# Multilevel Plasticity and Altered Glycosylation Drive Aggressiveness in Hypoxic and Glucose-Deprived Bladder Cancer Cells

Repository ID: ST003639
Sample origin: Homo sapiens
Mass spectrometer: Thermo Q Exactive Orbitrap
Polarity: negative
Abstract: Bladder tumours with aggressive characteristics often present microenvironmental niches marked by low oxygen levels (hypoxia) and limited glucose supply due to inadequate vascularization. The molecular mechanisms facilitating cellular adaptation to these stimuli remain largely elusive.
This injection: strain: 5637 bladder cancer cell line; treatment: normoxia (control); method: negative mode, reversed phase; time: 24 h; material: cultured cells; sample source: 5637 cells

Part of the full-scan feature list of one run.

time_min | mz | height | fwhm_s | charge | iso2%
0.03 | 278.9033 | 3.9e5 | 36 | - | -
0.04 | 344.8221 | 4.6e4 | 8 | - | -
0.04 | 178.9634 | 1.6e5 | 3 | - | -
0.06 | 167.9726 | 4.1e5 | 36 | - | -
0.06 | 336.8808 | 1.2e5 | 40 | - | -
0.06 | 151.9041 | 7.4e4 | 33 | - | -
0.08 | 295.9062 | 4.0e5 | 36 | - | -
0.08 | 151.9857 | 2.1e5 | 35 | - | -
0.08 | 255.2336 | 1.0e5 | 42 | - | -
0.08 | 452.7905 | 9.0e4 | 36 | - | -
0.08 | 202.9611 | 5.6e4 | 21 | - | -
0.08 | 169.9685 | 4.8e4 | 15 | - | -
0.11 | 180.9816 | 3.9e5 | 36 | - | -
0.11 | 168.9486 | 3.0e5 | 36 | - | -
0.11 | 340.8368 | 1.8e5 | 38 | - | -
0.11 | 498.7856 | 1.6e5 | 39 | - | -
0.11 | 147.9384 | 1.4e5 | 39 | - | -
0.11 | 135.9122 | 1.1e5 | 39 | - | -
0.11 | 116.9277 | 8.6e4 | 41 | - | -
0.11 | 166.8913 | 6.1e4 | 8 | - | -
0.11 | 161.8841 | 5.7e4 | 8 | - | -
0.13 | 267.9112 | 6.0e5 | 36 | - | -
0.13 | 156.9388 | 2.2e5 | 36 | - | -
0.13 | 267.9217 | 1.0e5 | 35 | - | -
0.13 | 316.8718 | 5.3e4 | 14 | - | -
0.15 | 325.8550 | 5.5e5 | 38 | - | -
0.15 | 299.8831 | 2.1e5 | 36 | - | -
0.15 | 262.8593 | 1.6e5 | 39 | - | -
0.15 | 272.8837 | 6.3e4 | 9 | - | -
0.15 | 311.8706 | 6.1e4 | 25 | - | -
0.17 | 179.9025 | 1.9e5 | 39 | - | -
0.17 | 343.8463 | 1.4e5 | 39 | - | -
0.17 | 321.8734 | 6.9e4 | 35 | - | -
0.17 | 310.8721 | 6.1e4 | 11 | - | -
0.17 | 567.7723 | 5.9e4 | 30 | - | -
0.19 | 180.9124 | 2.4e5 | 40 | - | -
0.19 | 176.9617 | 8.8e4 | 13 | - | -
0.19 | 226.9706 | 8.2e4 | 34 | - | -
0.19 | 174.9636 | 7.6e4 | 12 | - | -
0.19 | 413.8418 | 7.1e4 | 25 | - | -
